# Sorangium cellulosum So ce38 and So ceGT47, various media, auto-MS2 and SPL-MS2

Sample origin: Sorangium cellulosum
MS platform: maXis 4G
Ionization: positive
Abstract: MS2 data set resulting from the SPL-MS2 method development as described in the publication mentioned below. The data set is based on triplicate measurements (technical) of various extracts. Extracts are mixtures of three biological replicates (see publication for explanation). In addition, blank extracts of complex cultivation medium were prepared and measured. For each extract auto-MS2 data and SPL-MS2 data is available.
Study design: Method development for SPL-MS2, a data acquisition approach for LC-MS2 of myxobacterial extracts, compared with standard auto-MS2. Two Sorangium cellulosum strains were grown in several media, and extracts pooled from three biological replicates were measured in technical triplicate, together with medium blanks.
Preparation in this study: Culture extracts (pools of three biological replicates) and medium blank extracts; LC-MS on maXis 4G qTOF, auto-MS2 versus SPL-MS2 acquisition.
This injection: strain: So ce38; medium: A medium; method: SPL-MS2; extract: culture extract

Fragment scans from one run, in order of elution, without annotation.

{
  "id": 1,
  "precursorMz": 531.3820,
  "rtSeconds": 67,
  "ms2": [[152.0575, 28], [266.0884, 100], [267.0913, 22], [268.0933, 4]]
}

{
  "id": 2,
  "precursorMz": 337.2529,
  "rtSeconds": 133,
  "ms2": [[163.0500, 5], [173.1296, 5], [177.1022, 4], [205.0975, 100], [206.1006, 11], [261.1564, 5], [302.8405, 5], [303.1736, 3]]
}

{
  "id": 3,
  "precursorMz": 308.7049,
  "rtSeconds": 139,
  "ms2": [[163.0515, 6], [173.1287, 4], [177.0658, 5], [177.1032, 10], [183.1132, 4], [185.1662, 4], [187.1091, 5], [201.1218, 5], [204.1347, 11], [205.0975, 100], [206.1015, 8]]
}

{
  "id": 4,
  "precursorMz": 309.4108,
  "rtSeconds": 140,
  "ms2": [[163.0502, 9], [173.1286, 5], [177.0658, 5], [177.1033, 13], [185.1649, 3], [187.1111, 3], [201.1243, 4], [204.1337, 12], [205.0977, 100], [206.1003, 18]]
}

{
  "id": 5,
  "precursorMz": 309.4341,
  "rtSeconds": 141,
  "ms2": [[163.0497, 5], [173.1320, 6], [177.1014, 6], [187.1056, 5], [201.1223, 6], [204.1332, 7], [205.0979, 100], [206.1025, 8]]
}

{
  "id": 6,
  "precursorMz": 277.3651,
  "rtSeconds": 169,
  "ms2": [[185.1636, 9], [208.1463, 6], [213.1238, 100], [214.1265, 11], [226.1535, 10], [229.1306, 8], [254.1507, 9]]
}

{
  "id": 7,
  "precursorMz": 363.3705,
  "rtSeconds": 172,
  "ms2": [[184.0928, 4], [185.0982, 9], [213.1229, 12], [216.0883, 7], [270.0536, 7], [271.0603, 7], [272.0193, 3], [272.0585, 3], [277.1897, 100], [277.6909, 30], [278.1901, 4], [333.0871, 6], [334.0925, 4], [340.8615, 7], [341.2179, 9], [348.2166, 4], [361.0794, 4]]
}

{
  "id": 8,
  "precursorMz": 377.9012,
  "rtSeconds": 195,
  "ms2": [[172.0867, 5], [198.0656, 5], [243.0880, 100], [244.0914, 14], [359.1335, 8]]
}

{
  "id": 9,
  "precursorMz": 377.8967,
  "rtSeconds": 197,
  "ms2": [[172.0877, 4], [198.0665, 5], [200.0828, 4], [243.0882, 100], [244.0906, 14], [359.1343, 10]]
}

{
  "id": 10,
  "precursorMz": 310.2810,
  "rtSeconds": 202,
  "ms2": [[149.0719, 4], [162.0781, 4], [163.0519, 8], [177.0650, 3], [177.1022, 11], [205.0975, 100], [206.1002, 11]]
}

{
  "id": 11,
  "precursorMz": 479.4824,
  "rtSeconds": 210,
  "ms2": [[199.1809, 57], [200.1828, 9], [201.1852, 5], [211.1439, 5], [227.1750, 35], [228.1800, 5], [236.0919, 9], [249.1603, 21], [253.1181, 100], [254.1216, 17], [277.1543, 11], [286.1700, 6], [340.1809, 6], [357.2192, 5], [366.2032, 5], [366.7030, 4], [413.7515, 4], [421.1831, 6], [430.7268, 4], [452.9135, 7], [456.7729, 5]]
}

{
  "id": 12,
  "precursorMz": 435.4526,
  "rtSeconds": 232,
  "ms2": [[171.1495, 6], [189.1234, 17], [190.1281, 6], [199.1449, 7], [219.1496, 100], [220.1521, 23], [247.1442, 43], [248.1460, 12], [264.1623, 5], [279.1709, 5], [287.1533, 5], [317.7039, 6], [327.7127, 6], [359.8723, 11], [400.2271, 8], [402.2124, 6], [419.2272, 4]]
}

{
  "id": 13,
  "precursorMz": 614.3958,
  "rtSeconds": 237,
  "ms2": [[185.1646, 33], [213.1596, 55], [216.0976, 72], [228.1339, 24], [241.0816, 28], [258.1081, 56], [259.0918, 58], [276.1181, 48], [295.1393, 66], [313.1503, 98], [315.1631, 22], [317.2172, 25], [329.1809, 73], [384.2224, 26], [410.2390, 44], [412.2182, 68], [418.2350, 21], [428.2489, 100], [429.2491, 33], [540.2757, 32], [541.3322, 78], [542.3346, 26]]
}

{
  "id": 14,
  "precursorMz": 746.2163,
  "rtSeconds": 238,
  "ms2": [[197.0917, 9], [213.0876, 8], [215.1031, 9], [218.1136, 9], [226.1175, 21], [282.1804, 9], [298.1401, 29], [299.1703, 10], [300.1892, 9], [310.1768, 17], [315.1656, 100], [316.1669, 12], [326.1687, 18], [328.1852, 10], [400.2148, 16], [413.2079, 8], [429.2064, 18], [531.7555, 9], [574.2773, 11], [575.2779, 9], [603.2748, 13], [737.8495, 10]]
}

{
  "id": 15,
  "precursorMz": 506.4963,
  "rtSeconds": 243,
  "ms2": [[171.1135, 13], [171.1489, 4], [199.1452, 6], [219.1494, 100], [220.1523, 14], [247.1441, 98], [248.1476, 15], [249.1511, 4], [260.1590, 21], [261.1631, 8], [273.1612, 5], [301.1928, 3], [310.1715, 5], [318.1770, 5], [346.2114, 24], [347.2149, 13], [417.2483, 5], [418.2514, 3]]
}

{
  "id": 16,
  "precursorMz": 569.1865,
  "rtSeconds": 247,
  "ms2": [[199.1078, 15], [227.1029, 21], [239.1139, 9], [257.1245, 34], [259.0928, 11], [356.1448, 34], [357.1478, 12], [358.1597, 11], [367.1721, 12], [368.1557, 9], [385.1823, 16], [417.2115, 9], [426.2163, 8], [427.2165, 9], [437.7466, 9], [455.2120, 30], [467.7336, 25], [468.2345, 14], [476.7394, 100], [477.2411, 57], [477.7419, 16], [498.2668, 12]]
}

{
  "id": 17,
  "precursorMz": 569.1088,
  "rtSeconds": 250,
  "ms2": [[199.1076, 13], [227.1034, 21], [239.1149, 12], [249.0976, 9], [257.1244, 30], [259.0931, 8], [356.1448, 40], [358.1595, 10], [367.1710, 10], [368.1553, 13], [377.2468, 9], [385.1808, 16], [417.2079, 13], [417.7112, 7], [427.2184, 6], [455.2130, 23], [467.7347, 17], [468.2344, 12], [476.7396, 100], [477.2414, 53], [477.7420, 13], [498.2654, 12]]
}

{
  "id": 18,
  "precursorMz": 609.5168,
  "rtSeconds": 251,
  "ms2": [[185.1279, 9], [219.1499, 9], [258.1473, 9], [287.1697, 7], [313.1484, 10], [332.1962, 9], [375.2241, 6], [383.1959, 6], [406.1685, 7], [415.1918, 14], [434.7319, 6], [441.2083, 8], [443.7348, 100], [444.2350, 45], [444.7368, 9], [445.2375, 10], [446.2605, 7], [512.2452, 13], [513.2485, 6], [517.2651, 17], [517.7674, 19], [518.2692, 13]]
}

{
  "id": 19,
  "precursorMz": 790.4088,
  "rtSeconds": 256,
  "ms2": [[185.1282, 4], [295.1388, 6], [313.1506, 16], [332.1932, 4], [441.2076, 6], [459.2194, 100], [460.2218, 22], [461.2239, 5], [480.2088, 4], [488.2177, 4], [577.2581, 11], [578.2643, 9], [606.2855, 12], [607.2899, 6], [644.3395, 7], [790.4066, 19]]
}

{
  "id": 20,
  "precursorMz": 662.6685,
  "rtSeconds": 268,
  "ms2": [[185.1277, 6], [234.1085, 5], [242.1146, 8], [313.1479, 16], [331.1609, 100], [332.1630, 14], [332.1953, 4], [478.2283, 22], [479.2304, 5]]
}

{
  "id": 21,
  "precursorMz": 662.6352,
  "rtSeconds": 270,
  "ms2": [[155.0813, 3], [185.1280, 6], [234.1091, 4], [242.1136, 13], [260.1253, 3], [302.1512, 5], [313.1492, 11], [331.1608, 100], [332.1630, 10], [332.1958, 4], [345.8566, 4], [374.8705, 6], [375.2043, 4], [478.2277, 24], [479.2325, 5], [561.7956, 4], [608.3099, 3], [613.3878, 4], [614.3918, 4], [627.3622, 4]]
}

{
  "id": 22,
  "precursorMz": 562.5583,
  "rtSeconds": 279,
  "ms2": [[187.1075, 100], [188.1107, 13], [201.1233, 6], [217.1343, 17], [229.1180, 29], [245.1297, 14], [263.1397, 7], [330.1807, 5], [334.1743, 36], [335.1763, 6], [348.1863, 5], [376.1842, 7], [427.2289, 5], [473.2348, 5]]
}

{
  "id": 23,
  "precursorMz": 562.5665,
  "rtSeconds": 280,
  "ms2": [[187.1077, 100], [188.1111, 7], [201.1247, 13], [217.1341, 11], [229.1191, 39], [235.1054, 11], [245.1302, 7], [319.1753, 6], [331.1807, 6], [334.1751, 52], [335.1793, 9], [376.1850, 13], [427.2330, 6], [437.2301, 6], [461.9088, 6], [484.0330, 9], [496.2881, 7], [512.8881, 6], [548.2950, 5], [553.9836, 6], [560.3391, 7]]
}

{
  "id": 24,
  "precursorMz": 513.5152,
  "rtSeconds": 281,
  "ms2": [[199.1814, 4], [203.1391, 17], [217.1959, 5], [227.1753, 4], [229.1543, 4], [249.1593, 15], [277.1575, 7], [278.1626, 4], [283.1437, 100], [284.1473, 13], [285.1501, 5], [298.2120, 7], [311.1374, 38], [312.1389, 5], [334.2744, 6], [366.2027, 4]]
}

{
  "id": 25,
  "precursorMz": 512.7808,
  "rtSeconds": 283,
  "ms2": [[185.1278, 7], [199.1803, 46], [200.1846, 6], [215.1393, 7], [227.1755, 83], [228.1795, 14], [253.2296, 3], [283.1431, 7], [284.1946, 3], [298.2121, 100], [299.2153, 17], [300.2166, 3], [311.1386, 4], [369.2866, 10], [370.2897, 4], [397.2790, 9], [398.2864, 3]]
}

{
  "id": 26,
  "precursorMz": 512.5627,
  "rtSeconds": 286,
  "ms2": [[185.1298, 3], [199.1808, 35], [200.1845, 4], [215.1384, 9], [227.1757, 83], [228.1778, 10], [284.1955, 5], [286.1745, 4], [298.2122, 100], [299.2155, 19], [369.2854, 11], [370.2898, 3], [397.2796, 8]]
}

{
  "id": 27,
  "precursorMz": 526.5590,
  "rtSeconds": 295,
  "ms2": [[191.1178, 39], [199.1080, 22], [201.0877, 16], [219.1120, 15], [227.1026, 87], [228.1059, 11], [242.1852, 16], [249.1219, 15], [277.1183, 22], [347.1927, 34], [348.1938, 12], [363.6947, 23], [372.6995, 23], [374.1694, 76], [375.1740, 22], [417.2234, 100], [417.7248, 37], [418.2254, 16], [459.2563, 13], [460.2744, 12], [487.2508, 21], [518.2972, 12]]
}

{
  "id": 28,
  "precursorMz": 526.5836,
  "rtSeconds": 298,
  "ms2": [[191.1183, 44], [199.1073, 39], [201.0872, 23], [219.1136, 21], [227.1027, 78], [240.1324, 15], [242.1864, 25], [249.1230, 19], [277.1181, 29], [347.1919, 42], [372.6991, 25], [373.1960, 15], [374.1693, 91], [375.1736, 27], [416.9061, 14], [417.2230, 100], [417.7240, 62], [418.2246, 23], [459.2592, 17], [460.2720, 19], [487.2522, 18], [518.2955, 22]]
}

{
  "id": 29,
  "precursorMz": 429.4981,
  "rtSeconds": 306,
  "ms2": [[185.1030, 25], [212.1384, 12], [213.1238, 75], [214.1266, 14], [217.1325, 100], [218.1368, 17], [237.1343, 29], [245.1284, 28], [254.1618, 97], [255.1655, 13], [282.1550, 12], [352.1967, 27], [355.6996, 10], [359.2086, 12], [369.2245, 39], [370.2267, 10], [373.2327, 10], [383.2169, 9], [384.2027, 13], [401.2266, 29], [409.2329, 10], [417.2360, 16]]
}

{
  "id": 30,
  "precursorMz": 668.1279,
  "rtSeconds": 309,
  "ms2": [[169.0976, 5], [199.1068, 14], [205.0974, 18], [215.1412, 7], [227.1021, 37], [228.1070, 9], [258.1274, 7], [276.1369, 8], [277.1191, 22], [295.1292, 12], [298.1389, 5], [374.1708, 8], [392.1806, 100], [393.1831, 40], [394.1839, 8], [463.2170, 19], [464.2170, 8], [536.7759, 6], [649.2971, 7]]
}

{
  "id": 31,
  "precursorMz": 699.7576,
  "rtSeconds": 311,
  "ms2": [[185.1289, 13], [199.1074, 11], [227.1023, 16], [356.1447, 22], [455.2119, 16], [467.7330, 14], [518.2338, 9], [527.2653, 9], [527.7722, 9], [536.2735, 99], [536.7754, 57], [537.2755, 17], [541.2687, 13], [598.2891, 12], [598.7845, 17], [607.2953, 100], [607.7957, 81], [608.2963, 22], [608.7961, 9], [609.8071, 47], [610.3091, 31], [610.8103, 13]]
}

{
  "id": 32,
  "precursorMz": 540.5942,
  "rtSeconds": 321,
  "ms2": [[185.1651, 23], [186.1683, 3], [199.1439, 4], [199.1813, 8], [213.1602, 100], [214.1625, 16], [215.1400, 6], [227.1751, 25], [228.1793, 5], [229.1548, 22], [230.1587, 3], [267.2076, 5], [312.2275, 72], [313.2308, 15], [326.2430, 26], [327.2457, 6], [397.3167, 7], [425.3104, 8]]
}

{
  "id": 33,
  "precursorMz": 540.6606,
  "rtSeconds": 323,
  "ms2": [[185.1652, 25], [199.1451, 5], [199.1807, 10], [213.1600, 100], [214.1629, 15], [215.1390, 6], [227.1751, 44], [228.1792, 5], [229.1548, 19], [262.1188, 3], [267.2075, 6], [312.2278, 88], [313.2312, 16], [314.2342, 5], [326.2437, 42], [327.2463, 7], [397.3166, 10], [416.2435, 3], [425.3113, 13]]
}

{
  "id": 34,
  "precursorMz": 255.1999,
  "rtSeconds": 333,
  "ms2": [[153.0700, 4], [171.0799, 6], [181.0656, 28], [182.0692, 7], [184.0523, 5], [197.0598, 5], [198.0670, 5], [199.0756, 100], [200.0786, 14], [209.0621, 7], [213.0541, 4], [226.0627, 4], [227.0701, 77], [228.0742, 13], [229.0772, 3], [237.0545, 36], [238.0574, 9]]
}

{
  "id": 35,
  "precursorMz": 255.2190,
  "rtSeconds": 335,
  "ms2": [[171.0802, 6], [181.0650, 22], [182.0699, 5], [197.0599, 4], [199.0757, 100], [200.0785, 15], [209.0632, 5], [210.0672, 4], [226.0620, 4], [227.0706, 78], [228.0741, 9], [237.0547, 33], [238.0576, 6]]
}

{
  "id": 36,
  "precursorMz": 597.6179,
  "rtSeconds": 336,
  "ms2": [[185.1647, 6], [215.1393, 10], [225.1584, 6], [227.0696, 6], [227.1754, 11], [255.0653, 68], [256.0689, 7], [256.1644, 17], [270.1807, 100], [271.1843, 19], [326.2422, 7], [341.2545, 9], [355.2678, 17], [369.2482, 17], [370.2509, 6], [383.2640, 53], [384.2672, 12], [437.3118, 7], [454.3377, 13], [455.3418, 7], [482.3296, 13], [483.3334, 9]]
}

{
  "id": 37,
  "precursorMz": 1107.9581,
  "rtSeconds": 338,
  "ms2": [[205.1586, 6], [259.0815, 7], [295.1004, 9], [339.0897, 9], [381.3139, 7], [403.3373, 5], [409.3450, 7], [421.3448, 59], [422.3495, 20], [423.3559, 5], [439.3556, 100], [440.3596, 43], [441.3643, 7], [457.3664, 37], [458.3705, 15], [535.3756, 5], [553.3854, 6], [571.3972, 13], [572.4003, 5], [597.3787, 9], [615.3839, 11], [633.3980, 5]]
}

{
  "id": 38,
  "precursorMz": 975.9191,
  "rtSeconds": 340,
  "ms2": [[163.0612, 5], [205.1597, 6], [207.1726, 8], [219.1751, 7], [321.0812, 7], [331.2631, 6], [339.0892, 6], [381.3155, 7], [399.3224, 5], [421.3449, 37], [422.3481, 11], [427.3575, 6], [439.3555, 77], [440.3595, 28], [457.3658, 100], [458.3699, 32], [459.3720, 6], [615.3871, 15], [616.3934, 6], [762.3843, 6], [800.3466, 9], [800.8525, 6]]
}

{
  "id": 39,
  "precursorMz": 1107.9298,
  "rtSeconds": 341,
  "ms2": [[259.0796, 7], [295.1029, 8], [321.0819, 7], [381.3151, 12], [409.3458, 6], [421.3456, 52], [422.3481, 19], [438.3425, 6], [439.3565, 100], [440.3588, 37], [441.3631, 6], [457.3657, 38], [458.3720, 19], [535.3738, 6], [571.3966, 12], [589.4067, 6], [597.3760, 9], [598.3749, 6], [615.3820, 11], [616.3962, 8], [633.3975, 6], [634.4045, 7]]
}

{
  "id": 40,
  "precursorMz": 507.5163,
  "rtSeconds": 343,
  "ms2": [[217.1337, 55], [218.1360, 12], [245.1280, 100], [246.1327, 17], [247.1342, 6], [263.1389, 27], [264.1412, 6], [360.1900, 24], [361.1933, 4], [364.2054, 5], [392.1948, 24], [393.2007, 6], [398.2551, 5], [445.2466, 5], [471.2574, 5]]
}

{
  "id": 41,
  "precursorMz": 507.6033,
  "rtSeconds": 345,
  "ms2": [[217.1336, 78], [218.1366, 12], [245.1284, 100], [246.1314, 18], [263.1384, 29], [264.1414, 7], [360.1914, 16], [361.1948, 10], [374.1868, 3], [392.1956, 22], [393.1987, 6], [410.2057, 4], [501.5467, 5], [501.8800, 6], [502.2140, 4], [502.5510, 4]]
}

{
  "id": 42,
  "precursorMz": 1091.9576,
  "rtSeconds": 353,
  "ms2": [[233.1883, 5], [279.1070, 5], [305.0870, 5], [381.3156, 5], [403.3340, 10], [421.3457, 58], [422.3474, 21], [423.3564, 8], [439.3554, 100], [440.3610, 33], [441.3640, 7], [457.3645, 24], [458.3680, 9], [553.3903, 7], [571.3972, 11], [572.4017, 5], [589.4108, 7], [597.3755, 8], [598.3785, 5], [615.3843, 10], [616.3940, 6], [729.4233, 5]]
}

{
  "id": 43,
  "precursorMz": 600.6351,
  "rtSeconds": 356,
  "ms2": [[211.1427, 7], [213.1240, 100], [214.1254, 8], [244.0935, 6], [262.1181, 10], [302.0957, 6], [355.1584, 5], [374.1345, 6], [385.2100, 7], [391.1553, 6], [399.1124, 7], [401.1649, 8], [416.1392, 20], [469.2362, 6], [514.2463, 16], [515.2101, 9], [516.2076, 5], [563.2076, 12], [564.2098, 7]]
}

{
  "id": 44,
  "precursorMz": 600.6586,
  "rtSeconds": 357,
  "ms2": [[213.1238, 100], [213.1611, 6], [214.1257, 10], [262.1189, 6], [302.0975, 13], [374.1331, 5], [391.1583, 5], [399.1111, 7], [416.1385, 14], [431.1532, 5], [472.2322, 6], [497.7132, 6], [501.2219, 8], [501.5562, 6], [501.8887, 11], [507.2216, 5], [507.5602, 13], [510.6204, 6], [515.2130, 11], [546.1811, 9], [556.2722, 5], [563.2099, 18]]
}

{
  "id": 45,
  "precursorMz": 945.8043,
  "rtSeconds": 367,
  "ms2": [[381.3149, 11], [403.3342, 9], [421.3459, 76], [422.3496, 28], [423.3567, 10], [439.3557, 100], [440.3594, 32], [457.3692, 24], [506.2209, 80], [506.5555, 64], [506.8870, 95], [507.2215, 50], [507.5531, 36], [507.8868, 13], [571.3998, 11], [597.3779, 15], [758.8265, 26], [759.3294, 24], [759.8283, 41], [760.3245, 24], [760.8232, 13], [761.3295, 9]]
}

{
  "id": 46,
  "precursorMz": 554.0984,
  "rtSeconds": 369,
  "ms2": [[176.1066, 21], [187.1440, 22], [215.1390, 35], [221.1286, 100], [222.1313, 16], [227.1138, 100], [231.1128, 47], [243.1340, 39], [249.0974, 21], [249.1239, 52], [261.1598, 13], [267.1079, 29], [277.1178, 23], [338.1454, 20], [344.1882, 15], [356.1550, 57], [390.2017, 38], [469.2381, 24], [506.2191, 22], [506.5536, 16], [506.8881, 26], [507.2213, 17]]
}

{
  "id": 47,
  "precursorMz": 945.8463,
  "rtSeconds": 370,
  "ms2": [[219.1730, 9], [233.1929, 9], [245.1879, 7], [363.3026, 7], [381.3141, 10], [404.3375, 7], [409.3463, 10], [421.3450, 99], [422.3512, 33], [423.3586, 21], [439.3558, 100], [440.3586, 33], [441.3658, 11], [457.3672, 24], [458.3700, 7], [553.3876, 7], [571.3957, 9], [597.3801, 15], [616.3957, 7], [745.3481, 7], [759.8259, 6], [858.4327, 8]]
}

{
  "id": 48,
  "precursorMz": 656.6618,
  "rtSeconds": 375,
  "ms2": [[215.1388, 46], [216.1426, 8], [221.1284, 41], [222.1312, 10], [231.1127, 100], [232.1160, 19], [243.1342, 86], [244.1378, 14], [249.1236, 85], [250.1258, 12], [277.1183, 70], [278.1200, 12], [295.1280, 36], [344.1954, 95], [345.1985, 21], [362.2068, 20], [408.2125, 24], [409.2158, 8], [463.2538, 21], [491.2475, 44], [492.2517, 12], [509.2571, 11]]
}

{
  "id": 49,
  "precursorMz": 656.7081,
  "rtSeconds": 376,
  "ms2": [[187.1450, 9], [215.1394, 29], [221.1284, 38], [231.1130, 74], [232.1161, 12], [243.1345, 82], [244.1372, 14], [249.1239, 67], [250.1261, 10], [277.1179, 75], [295.1288, 29], [344.1954, 100], [345.1993, 20], [362.2063, 25], [390.2023, 13], [408.2114, 30], [463.2544, 23], [491.2482, 42], [492.2534, 12], [506.8947, 17], [507.5602, 11], [509.2578, 9]]
}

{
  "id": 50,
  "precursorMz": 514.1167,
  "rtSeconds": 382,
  "ms2": [[188.0710, 65], [189.0736, 14], [199.1077, 20], [199.1797, 66], [205.0974, 78], [227.1752, 76], [228.1774, 16], [238.1182, 28], [256.1288, 46], [258.1452, 15], [273.1552, 14], [276.1335, 42], [298.2119, 100], [299.2155, 21], [327.2024, 59], [328.2040, 18], [355.1966, 61], [356.1998, 17], [397.2807, 16], [398.2402, 23], [426.2350, 32], [468.2810, 14]]
}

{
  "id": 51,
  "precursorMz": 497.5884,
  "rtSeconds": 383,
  "ms2": [[169.1588, 5], [201.1491, 5], [211.1707, 5], [219.2113, 57], [220.2141, 12], [229.1805, 28], [230.1834, 8], [237.2213, 100], [238.2240, 19], [241.1788, 8], [243.1943, 25], [244.2001, 5], [255.2324, 38], [256.2368, 12], [259.1904, 6], [311.2580, 57], [312.2624, 11], [329.2679, 55], [330.2730, 18], [331.2743, 6], [347.2794, 7], [348.2808, 6]]
}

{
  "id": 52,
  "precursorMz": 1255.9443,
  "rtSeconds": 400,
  "ms2": [[257.1028, 11], [271.1171, 22], [273.0957, 14], [275.1133, 15], [293.1244, 14], [305.0876, 13], [309.1177, 22], [321.1536, 100], [321.1878, 22], [322.1577, 17], [323.1338, 86], [324.1375, 14], [405.3495, 17], [423.3603, 58], [424.3638, 33], [441.3711, 36], [442.3744, 12], [455.1729, 12], [481.2226, 10], [483.2046, 23], [599.3914, 21], [617.4043, 8]]
}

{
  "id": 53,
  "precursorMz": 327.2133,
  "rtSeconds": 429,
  "ms2": [[208.9841, 11], [209.9911, 4], [210.9964, 3], [235.0003, 7], [249.0157, 7], [250.0171, 3], [273.0517, 7], [291.0616, 100], [292.0639, 18], [293.0574, 11], [309.0722, 16], [310.0763, 3], [327.2161, 5]]
}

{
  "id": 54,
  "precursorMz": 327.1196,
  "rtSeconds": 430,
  "ms2": [[208.9838, 5], [209.9909, 8], [236.0057, 4], [237.0153, 4], [273.0506, 3], [291.0619, 100], [292.0646, 15], [293.0594, 9], [309.0715, 17], [310.0748, 3]]
}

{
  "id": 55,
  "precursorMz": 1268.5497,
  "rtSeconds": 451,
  "ms2": [[239.0912, 7], [245.1029, 5], [253.1059, 19], [257.1022, 9], [271.1169, 35], [272.1206, 5], [289.1290, 21], [290.1300, 7], [293.1232, 6], [303.1434, 6], [307.1377, 37], [321.1540, 100], [321.1889, 30], [322.1563, 15], [322.1932, 5], [323.1326, 18], [431.1894, 12], [467.2081, 18], [469.1889, 7], [481.2295, 6], [481.2603, 6], [641.2918, 5]]
}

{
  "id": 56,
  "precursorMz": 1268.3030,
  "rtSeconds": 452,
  "ms2": [[161.1199, 8], [239.0915, 5], [253.1071, 15], [257.1013, 8], [271.1176, 32], [272.1221, 7], [289.1282, 13], [307.1377, 24], [321.1536, 100], [321.1898, 29], [322.1577, 17], [323.1349, 7], [337.1478, 5], [349.2219, 6], [399.1631, 5], [431.1901, 16], [467.2105, 20], [481.2269, 5], [483.2059, 6], [591.2665, 5], [641.3045, 6], [1204.0698, 5]]
}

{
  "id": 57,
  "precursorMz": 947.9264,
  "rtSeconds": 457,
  "ms2": [[159.0648, 8], [161.0799, 9], [161.1172, 9], [177.0776, 10], [217.1051, 8], [239.0906, 13], [245.1019, 17], [253.1063, 42], [257.1023, 24], [271.1169, 100], [272.1217, 11], [289.1276, 41], [303.1429, 12], [307.1380, 42], [321.1534, 99], [321.1903, 33], [322.1559, 22], [322.1914, 9], [399.1599, 8], [417.1729, 8], [431.1897, 11], [467.2129, 10]]
}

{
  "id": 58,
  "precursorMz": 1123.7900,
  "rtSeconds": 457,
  "ms2": [[171.1385, 24], [177.0760, 12], [239.0923, 23], [245.1002, 15], [253.1067, 36], [257.1028, 30], [271.1178, 91], [272.1208, 15], [281.1747, 13], [289.1274, 31], [293.1231, 23], [307.1382, 52], [321.1539, 100], [322.1562, 22], [335.2053, 26], [337.1487, 14], [337.1844, 18], [349.2212, 18], [381.1544, 12], [399.1625, 13], [431.1898, 16], [453.1956, 28]]
}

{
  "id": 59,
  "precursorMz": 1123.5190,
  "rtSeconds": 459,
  "ms2": [[239.0901, 26], [245.1011, 13], [253.1064, 23], [257.1014, 18], [269.1018, 11], [271.1172, 71], [272.1223, 17], [287.1122, 14], [289.1284, 41], [307.1375, 55], [321.1533, 100], [321.1902, 34], [322.1600, 26], [335.2052, 14], [337.1480, 35], [337.1855, 13], [399.1644, 10], [431.1919, 17], [453.1965, 18], [947.4647, 10], [957.5092, 21], [1121.5601, 16]]
}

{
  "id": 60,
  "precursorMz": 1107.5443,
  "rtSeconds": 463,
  "ms2": [[161.0811, 5], [161.1178, 9], [239.0914, 5], [245.1016, 5], [253.1071, 13], [257.1016, 8], [271.1173, 61], [272.1213, 9], [289.1282, 19], [303.1438, 8], [307.1383, 27], [308.1426, 4], [321.1539, 100], [321.1906, 33], [322.1566, 16], [322.1935, 6], [399.1640, 4], [413.1809, 5], [431.1885, 11], [463.2173, 4], [467.2106, 8], [481.2254, 4]]
}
